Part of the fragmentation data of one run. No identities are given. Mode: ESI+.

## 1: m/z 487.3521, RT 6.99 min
102.063 16
153.090 22
158.911 15
171.172 23
175.133 17
177.108 14
182.155 13
191.178 23
195.114 15
202.226 13
214.009 12
241.099 18
241.156 16
257.231 12
262.149 21
275.104 15
295.231 18
296.298 18
304.135 12
315.138 20
322.139 17
327.094 16
331.199 16
347.325 20
367.250 15
389.319 13
398.180 14
439.208 12
441.326 13
452.292 15
453.325 15
461.271 18
469.339 14
484.374 21
485.311 100

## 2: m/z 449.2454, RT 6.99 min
115.078 1
131.114 2
133.086 1
145.090 1
147.063 2
174.056 2
212.247 1
217.130 2
259.227 2
261.105 1
273.237 1
285.231 1
296.293 6
298.305 1
308.099 2
312.170 1
317.282 1
319.144 1
347.322 1
351.295 1
354.854 1
362.391 1
368.204 1
368.685 2
369.296 100
370.298 17
371.312 2
377.155 1
384.329 2
417.259 1
419.273 1
427.219 2
431.339 1
441.826 2
447.191 1
447.396 2

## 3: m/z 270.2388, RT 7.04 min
83.090 28
89.956 5
93.069 22
93.100 4
103.074 26
135.107 16
141.069 23
147.119 16
153.126 15
211.204 62
212.211 11
229.217 100
229.813 4
230.093 4
230.219 44
243.175 29

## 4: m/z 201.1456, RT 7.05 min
116.952 2
117.983 10
127.108 10
137.968 9
145.124 13
201.147 100

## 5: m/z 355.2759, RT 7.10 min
97.066 25
101.040 19
111.084 20
117.073 24
135.082 23
149.096 18
167.127 23
178.105 18
228.120 33
239.033 16
249.861 17
255.123 16
295.283 20
310.245 12
313.288 30
321.315 15
331.304 100
332.162 7
332.304 48
333.308 19
352.791 6

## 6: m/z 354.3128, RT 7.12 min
101.043 18
113.092 10
117.076 10
127.093 24
140.093 11
147.088 13
154.109 8
175.144 13
184.164 9
230.249 9
253.239 8
261.073 12
289.217 16
291.035 9
295.838 13
296.297 10
331.300 60
332.307 35
336.837 14
338.336 23
349.749 4
352.335 16
354.318 100

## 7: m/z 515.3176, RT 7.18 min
117.092 31
128.121 23
131.168 32
133.089 89
158.164 22
159.115 27
161.115 19
165.118 30
177.112 23
183.174 19
191.124 24
210.115 34
228.118 18
239.153 30
240.150 17
275.199 19
278.103 28
289.159 17
301.243 35
321.262 18
329.312 20
351.248 30
431.179 19
435.370 100
436.257 19
436.375 59
469.255 18
471.390 22
472.295 18
475.309 37
475.351 26
476.295 17
480.319 22
513.323 20

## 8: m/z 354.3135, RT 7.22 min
89.044 30
99.064 33
111.060 28
113.078 34
123.079 17
132.999 23
135.080 25
135.118 34
141.110 22
142.990 17
145.107 21
153.082 17
169.136 31
199.034 20
217.164 29
219.035 22
226.999 24
227.061 30
239.053 27
293.170 18
296.283 16
297.121 24
303.266 17
307.240 17
308.156 18
310.303 29
311.154 22
312.150 26
312.194 29
313.291 66
314.293 32
331.302 94
332.159 17
332.309 100
349.305 33
352.308 24

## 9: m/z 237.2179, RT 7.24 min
95.089 70
107.088 52
110.108 54
112.088 50
121.104 61
123.118 46
125.132 67
133.086 49
149.062 55
149.141 55
151.131 50
152.112 52
219.079 32
219.208 100
220.215 44

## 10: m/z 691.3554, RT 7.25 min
103.074 1
135.117 1
148.105 1
177.111 2
197.115 1
206.138 1
239.082 1
265.099 1
265.169 1
297.271 1
309.122 1
375.180 1
483.377 1
497.346 1
528.397 1
571.416 8
572.423 4
591.433 2
611.402 1
611.468 2
612.477 3
634.473 1
687.911 1
688.497 1
689.412 1
689.494 1
691.365 100

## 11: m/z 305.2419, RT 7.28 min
95.086 8
106.077 8
112.974 7
113.964 10
115.076 6
119.067 8
123.123 9
125.098 8
135.116 16
137.130 11
147.122 13
149.130 10
151.146 7
161.131 26
163.146 11
167.105 6
173.134 14
175.151 8
177.973 7
181.125 19
187.146 13
189.164 15
190.170 8
193.121 7
195.139 6
203.135 9
203.180 8
213.162 7
221.154 22
227.179 11
231.177 9
247.165 8
259.245 100
260.243 35
269.225 40
287.240 18

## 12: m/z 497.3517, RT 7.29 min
89.064 5
95.090 3
133.085 11
133.130 2
134.086 2
163.145 2
177.111 7
178.118 2
195.122 4
221.136 2
234.162 2
235.257 2
239.146 10
261.709 3
275.160 2
283.177 100
284.182 23
284.996 1
285.182 6
307.222 2
327.240 4
348.279 2
397.270 2
417.365 2
441.220 2
441.256 2
454.335 2
456.287 2
459.269 2
479.392 10
480.396 3
485.324 2
494.565 8
495.266 2
495.324 5
495.568 7

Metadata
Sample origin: Homo sapiens
Mass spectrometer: maXis
Preparation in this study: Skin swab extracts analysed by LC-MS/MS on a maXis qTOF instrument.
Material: skin swab extract
Study: skin swabs
